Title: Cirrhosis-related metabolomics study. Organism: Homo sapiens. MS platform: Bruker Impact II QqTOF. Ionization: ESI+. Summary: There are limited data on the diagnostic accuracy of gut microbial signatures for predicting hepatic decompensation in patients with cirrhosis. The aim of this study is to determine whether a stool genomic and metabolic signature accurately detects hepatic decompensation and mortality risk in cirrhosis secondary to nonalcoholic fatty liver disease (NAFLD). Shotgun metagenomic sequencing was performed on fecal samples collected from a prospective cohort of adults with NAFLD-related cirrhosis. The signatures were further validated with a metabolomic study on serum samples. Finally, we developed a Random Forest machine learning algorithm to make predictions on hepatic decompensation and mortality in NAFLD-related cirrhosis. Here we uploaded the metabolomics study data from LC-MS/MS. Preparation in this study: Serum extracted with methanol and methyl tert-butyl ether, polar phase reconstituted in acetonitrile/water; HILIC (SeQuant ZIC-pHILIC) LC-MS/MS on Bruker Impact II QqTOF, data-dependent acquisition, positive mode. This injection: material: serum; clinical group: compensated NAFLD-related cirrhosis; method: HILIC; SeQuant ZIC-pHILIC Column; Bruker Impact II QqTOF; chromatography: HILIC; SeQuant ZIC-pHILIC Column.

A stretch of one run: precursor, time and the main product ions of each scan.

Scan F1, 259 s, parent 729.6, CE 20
Tall [above 30% of base peak]:
89.1 133.1 184.1 729.6
Medium [5-30%]:
87.0 87.1 101.1 101.1 103.1 115.1 129.1 147.1 159.1 177.1 191.1 205.1 235.2 249.2 727.9
Short [below 5%]:
131.1 145.1 161.1 727.7

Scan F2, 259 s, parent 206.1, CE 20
Tall [above 30% of base peak]:
76.1 97.1 100.1

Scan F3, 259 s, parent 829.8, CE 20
Tall [above 30% of base peak]:
89.1 103.1 133.1 147.1
Medium [5-30%]:
73.1 87.0 87.1 101.1 101.1 117.1 129.1 131.1 145.1 161.1 177.1 184.1 191.1 205.1 496.3 524.4 827.4 827.6 829.6

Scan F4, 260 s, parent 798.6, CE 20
Tall [above 30% of base peak]:
89.1 103.1 131.1 133.1 147.1 184.1 191.1 496.3 780.6 798.6
Medium [5-30%]:
73.0 73.1 85.1 87.0 87.1 101.1 101.1 115.1 117.1 145.1 177.1 205.1 249.2 782.6 796.6 798.4

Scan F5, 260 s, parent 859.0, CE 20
Tall [above 30% of base peak]:
87.1 89.1 101.1 103.1 115.1 133.1 147.1 191.1 205.1 524.4 859.2
Medium [5-30%]:
87.0 131.1 145.1 177.1 858.6

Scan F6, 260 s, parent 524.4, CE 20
Tall [above 30% of base peak]:
104.1 184.1 524.4
Medium [5-30%]:
185.1 522.4

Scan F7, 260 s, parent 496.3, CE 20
Tall [above 30% of base peak]:
184.1 496.3
Medium [5-30%]:
104.1
Short [below 5%]:
185.1

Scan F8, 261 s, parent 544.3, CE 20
Tall [above 30% of base peak]:
104.1 184.1 544.3
Medium [5-30%]:
185.1
Short [below 5%]:
526.3

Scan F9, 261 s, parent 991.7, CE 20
Tall [above 30% of base peak]:
991.7
Medium [5-30%]:
496.3
Short [below 5%]:
104.1 184.1 497.3 498.4 544.3 599.4 989.2 989.7 991.6

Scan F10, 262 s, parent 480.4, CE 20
Tall [above 30% of base peak]:
104.1 480.4
Medium [5-30%]:
86.1 184.1 240.1
Short [below 5%]:
105.1 125.0 181.0 478.3

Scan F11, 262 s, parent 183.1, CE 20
Tall [above 30% of base peak]:
86.1 100.1 124.1

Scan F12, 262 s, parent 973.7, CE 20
Tall [above 30% of base peak]:
496.3 522.4 524.4 525.4
Medium [5-30%]:
480.4 497.3

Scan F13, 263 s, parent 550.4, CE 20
Tall [above 30% of base peak]:
104.1 184.1 548.4 550.4
Medium [5-30%]:
105.1 185.1 496.3 530.4 532.4 547.4
Short [below 5%]:
86.1

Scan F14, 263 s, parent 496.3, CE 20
Tall [above 30% of base peak]:
104.1 184.1 496.3
Medium [5-30%]:
185.1

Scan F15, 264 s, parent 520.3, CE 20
Tall [above 30% of base peak]:
104.1 184.1
Medium [5-30%]:
520.3

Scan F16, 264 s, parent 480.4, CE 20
Tall [above 30% of base peak]:
104.1 184.1 480.4
Medium [5-30%]:
86.1
Short [below 5%]:
125.0 181.0 240.1

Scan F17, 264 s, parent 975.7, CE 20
Tall [above 30% of base peak]:
975.7
Medium [5-30%]:
480.4 496.3 497.3 524.4
Short [below 5%]:
973.7

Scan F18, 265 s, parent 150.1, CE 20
Tall [above 30% of base peak]:
86.1
Medium [5-30%]:
136.0

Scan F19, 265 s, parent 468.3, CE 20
Tall [above 30% of base peak]:
184.1 468.3
Medium [5-30%]:
104.1 185.1

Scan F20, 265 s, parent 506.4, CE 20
Tall [above 30% of base peak]:
104.1 184.1
Medium [5-30%]:
86.1 506.4

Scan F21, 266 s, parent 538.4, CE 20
Tall [above 30% of base peak]:
104.1 184.1 536.4 536.4 538.4

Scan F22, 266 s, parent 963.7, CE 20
Tall [above 30% of base peak]:
963.7
Medium [5-30%]:
496.3 524.4

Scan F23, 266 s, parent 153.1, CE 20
Tall [above 30% of base peak]:
92.1 109.1 128.1 136.0
Medium [5-30%]:
70.1 82.1 100.1 108.0

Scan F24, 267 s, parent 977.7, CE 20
Tall [above 30% of base peak]:
975.7 977.7
Medium [5-30%]:
480.4 482.3 482.4 496.3 497.4
Short [below 5%]:
481.4 524.4

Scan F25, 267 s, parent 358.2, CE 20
Tall [above 30% of base peak]:
89.1 103.0 133.1 341.2
Medium [5-30%]:
87.0 342.2 358.2

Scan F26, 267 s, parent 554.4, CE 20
Tall [above 30% of base peak]:
496.3 497.4
Medium [5-30%]:
104.1 184.1 498.4 552.4

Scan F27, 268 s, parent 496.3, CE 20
Tall [above 30% of base peak]:
104.1 184.1 496.3
Medium [5-30%]:
185.1 478.3

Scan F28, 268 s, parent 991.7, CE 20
Tall [above 30% of base peak]:
991.7
Medium [5-30%]:
496.3
Short [below 5%]:
104.1 184.1 497.4 498.4 599.4 989.7

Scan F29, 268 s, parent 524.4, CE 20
Tall [above 30% of base peak]:
104.1 184.1 524.4
Medium [5-30%]:
185.1 522.4

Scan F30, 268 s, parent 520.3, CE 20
Tall [above 30% of base peak]:
104.1 184.1 520.3
